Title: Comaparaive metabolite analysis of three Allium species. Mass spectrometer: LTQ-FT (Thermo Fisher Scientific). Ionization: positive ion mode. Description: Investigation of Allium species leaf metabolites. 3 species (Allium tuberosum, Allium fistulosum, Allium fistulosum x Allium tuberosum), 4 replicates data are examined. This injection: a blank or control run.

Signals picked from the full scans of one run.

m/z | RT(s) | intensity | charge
264.090 | 2696 | 1.2e4 | -
716.217 | 2696 | 1.0e4 | -
359.742 | 2698 | 1.7e4 | -
644.208 | 2698 | 1.5e4 | -
557.172 | 2698 | 1.4e4 | -
311.995 | 2700 | 1.6e4 | -
925.274 | 2700 | 1.4e4 | -
253.086 | 2700 | 1.3e4 | -
406.138 | 2700 | 1.1e4 | -
610.296 | 2702 | 3.7e4 | -
223.015 | 2702 | 1.2e4 | -
569.191 | 2702 | 1.1e4 | -
376.032 | 2704 | 3.6e4 | -
554.186 | 2706 | 1.7e4 | -
699.382 | 2706 | 1.6e4 | -
889.237 | 2706 | 1.1e4 | 1
378.029 | 2708 | 3.0e4 | -
1123.720 | 2708 | 1.5e4 | -
818.415 | 2709 | 2.0e4 | -
614.164 | 2709 | 1.3e4 | -
519.132 | 2709 | 1.1e4 | -
465.116 | 2709 | 6.8e3 | -
609.320 | 2711 | 1.2e4 | -
1123.748 | 2711 | 7.8e3 | -
702.232 | 2711 | 7.4e3 | -
810.341 | 2713 | 2.0e4 | -
215.848 | 2713 | 1.3e4 | -
555.167 | 2713 | 8.4e3 | -
539.627 | 2715 | 2.2e4 | -
793.247 | 2715 | 1.6e4 | -
925.272 | 2715 | 1.4e4 | -
741.182 | 2715 | 1.3e4 | -
811.387 | 2717 | 1.5e4 | -
554.195 | 2717 | 9.4e3 | -
864.249 | 2717 | 6.3e3 | -
359.749 | 2719 | 2.0e4 | -
629.203 | 2719 | 1.3e4 | -
704.224 | 2719 | 1.0e4 | -
612.158 | 2719 | 9.5e3 | -
465.135 | 2721 | 1.8e4 | -
607.266 | 2721 | 1.7e4 | -
810.383 | 2722 | 4.2e4 | 2
315.093 | 2722 | 3.0e4 | -
1126.690 | 2722 | 1.7e4 | -
562.060 | 2722 | 1.3e4 | -
850.235 | 2722 | 1.3e4 | -
380.042 | 2722 | 9.5e3 | -
463.105 | 2722 | 8.4e3 | -
1101.737 | 2724 | 1.2e4 | -
389.100 | 2724 | 1.1e4 | -
810.473 | 2724 | 8.6e3 | -
391.103 | 2726 | 1.3e4 | -
376.032 | 2728 | 4.1e4 | -
378.029 | 2728 | 3.1e4 | -
537.158 | 2728 | 2.9e4 | -
255.060 | 2728 | 9.6e3 | -
611.155 | 2730 | 1.4e4 | -
811.883 | 2730 | 8.0e3 | -
611.301 | 2730 | 7.8e3 | -
569.191 | 2732 | 1.6e4 | -
540.622 | 2732 | 1.0e4 | -
389.103 | 2734 | 3.4e4 | -
236.165 | 2736 | 1.3e4 | -
359.751 | 2738 | 2.1e4 | -
556.164 | 2739 | 9.4e3 | -
628.209 | 2741 | 2.0e4 | -
609.320 | 2741 | 1.2e4 | -
609.212 | 2741 | 8.6e3 | -
539.619 | 2743 | 2.5e4 | -
359.743 | 2743 | 1.6e4 | -
380.042 | 2743 | 1.5e4 | -
297.083 | 2743 | 1.5e4 | -
630.202 | 2743 | 1.5e4 | -
636.078 | 2743 | 1.4e4 | -
705.211 | 2743 | 1.2e4 | -
541.282 | 2745 | 4.0e4 | -
371.102 | 2745 | 3.1e4 | -
554.186 | 2745 | 1.8e4 | -
519.132 | 2745 | 1.8e4 | -
371.156 | 2747 | 1.1e4 | -
811.382 | 2749 | 1.6e4 | -
741.167 | 2749 | 1.1e4 | -
376.032 | 2751 | 4.1e4 | -
308.001 | 2751 | 4.0e4 | -
480.151 | 2751 | 1.9e4 | -
555.168 | 2751 | 1.6e4 | -
612.290 | 2751 | 1.4e4 | -
889.235 | 2751 | 1.3e4 | -
718.227 | 2752 | 2.0e4 | -
378.025 | 2752 | 1.6e4 | -
390.107 | 2754 | 2.9e4 | -
540.146 | 2754 | 1.5e4 | -
465.121 | 2754 | 1.1e4 | -
611.181 | 2756 | 1.3e4 | -
610.244 | 2756 | 1.2e4 | -
1123.719 | 2758 | 1.9e4 | -
519.132 | 2758 | 1.8e4 | -
818.214 | 2758 | 1.5e4 | -
641.272 | 2758 | 1.1e4 | -
466.127 | 2760 | 3.2e4 | -
269.810 | 2760 | 1.7e4 | -
776.201 | 2760 | 1.2e4 | -
392.108 | 2762 | 2.3e4 | -
1102.667 | 2762 | 1.5e4 | -
810.340 | 2762 | 1.4e4 | -
520.145 | 2762 | 1.2e4 | -
537.158 | 2764 | 3.3e4 | -
382.030 | 2764 | 2.9e4 | -
611.158 | 2764 | 2.0e4 | -
519.148 | 2764 | 1.1e4 | -
237.188 | 2764 | 8.6e3 | -
810.437 | 2765 | 5.1e4 | -
818.917 | 2769 | 1.9e4 | -
464.124 | 2769 | 1.8e4 | -
376.022 | 2769 | 8.9e3 | -
376.051 | 2771 | 9.5e3 | -
376.032 | 2773 | 4.3e4 | -
568.184 | 2773 | 1.3e4 | -
864.251 | 2775 | 9.6e3 | -
810.380 | 2776 | 4.4e4 | -
810.937 | 2776 | 4.3e4 | -
539.614 | 2776 | 2.1e4 | -
269.812 | 2776 | 1.9e4 | -
939.290 | 2776 | 1.4e4 | -
741.213 | 2776 | 1.2e4 | -
556.157 | 2776 | 1.1e4 | -
641.273 | 2776 | 1.1e4 | -
811.460 | 2776 | 1.0e4 | -
520.139 | 2778 | 3.1e4 | -
389.121 | 2778 | 2.7e4 | -
570.189 | 2778 | 1.3e4 | -
463.106 | 2778 | 1.1e4 | -
519.147 | 2778 | 1.1e4 | -
743.179 | 2778 | 9.8e3 | -
555.167 | 2780 | 1.2e4 | -
380.043 | 2780 | 1.1e4 | -
776.265 | 2780 | 8.4e3 | -
612.178 | 2780 | 8.3e3 | -
376.031 | 2782 | 4.1e4 | 1
266.233 | 2782 | 2.2e4 | -
570.326 | 2782 | 1.4e4 | -
521.120 | 2782 | 1.3e4 | -
378.019 | 2782 | 1.1e4 | -
1141.662 | 2784 | 1.7e4 | -
215.849 | 2784 | 1.4e4 | -
667.165 | 2784 | 1.3e4 | -
793.247 | 2786 | 1.9e4 | -
280.248 | 2786 | 1.7e4 | -
539.139 | 2786 | 1.6e4 | -
610.245 | 2786 | 1.2e4 | -
359.750 | 2787 | 1.7e4 | -
1495.669 | 2787 | 1.6e4 | -
345.282 | 2787 | 1.4e4 | -
741.212 | 2791 | 1.5e4 | -
389.096 | 2793 | 7.0e3 | -
555.168 | 2795 | 1.3e4 | -
568.202 | 2795 | 1.1e4 | -
389.100 | 2797 | 1.9e4 | -
538.142 | 2797 | 1.8e4 | -
790.233 | 2797 | 1.4e4 | -
1124.722 | 2797 | 1.3e4 | -
699.382 | 2798 | 1.2e4 | -
554.194 | 2798 | 1.1e4 | -
470.358 | 2800 | 2.6e4 | -
595.156 | 2802 | 1.5e4 | -
702.231 | 2802 | 1.0e4 | -
378.029 | 2804 | 4.0e4 | -
851.236 | 2804 | 1.3e4 | -
642.201 | 2804 | 9.2e3 | -
628.227 | 2804 | 7.2e3 | -
614.165 | 2806 | 2.0e4 | -
811.372 | 2806 | 1.3e4 | -
308.001 | 2808 | 4.0e4 | -
473.065 | 2808 | 1.6e4 | -
380.021 | 2808 | 1.1e4 | -
540.622 | 2808 | 9.3e3 | -
382.030 | 2810 | 3.3e4 | -
810.842 | 2810 | 1.4e4 | -
593.149 | 2810 | 9.3e3 | -
609.312 | 2811 | 2.7e4 | -
553.597 | 2811 | 1.8e4 | -
811.440 | 2811 | 1.5e4 | -
777.198 | 2811 | 9.6e3 | -
790.220 | 2811 | 8.2e3 | -
1141.663 | 2813 | 2.2e4 | -
1132.743 | 2813 | 1.9e4 | -
818.415 | 2813 | 1.8e4 | -
223.015 | 2813 | 1.6e4 | -
285.279 | 2813 | 1.3e4 | -
463.114 | 2813 | 1.3e4 | -
641.273 | 2813 | 1.2e4 | -
237.187 | 2813 | 8.9e3 | -
554.186 | 2815 | 2.8e4 | -
343.267 | 2815 | 1.6e4 | -
541.275 | 2815 | 1.2e4 | -
610.243 | 2815 | 1.1e4 | -
852.231 | 2815 | 1.1e4 | -
778.216 | 2815 | 8.4e3 | -
1123.720 | 2817 | 2.1e4 | -
345.282 | 2817 | 1.7e4 | -
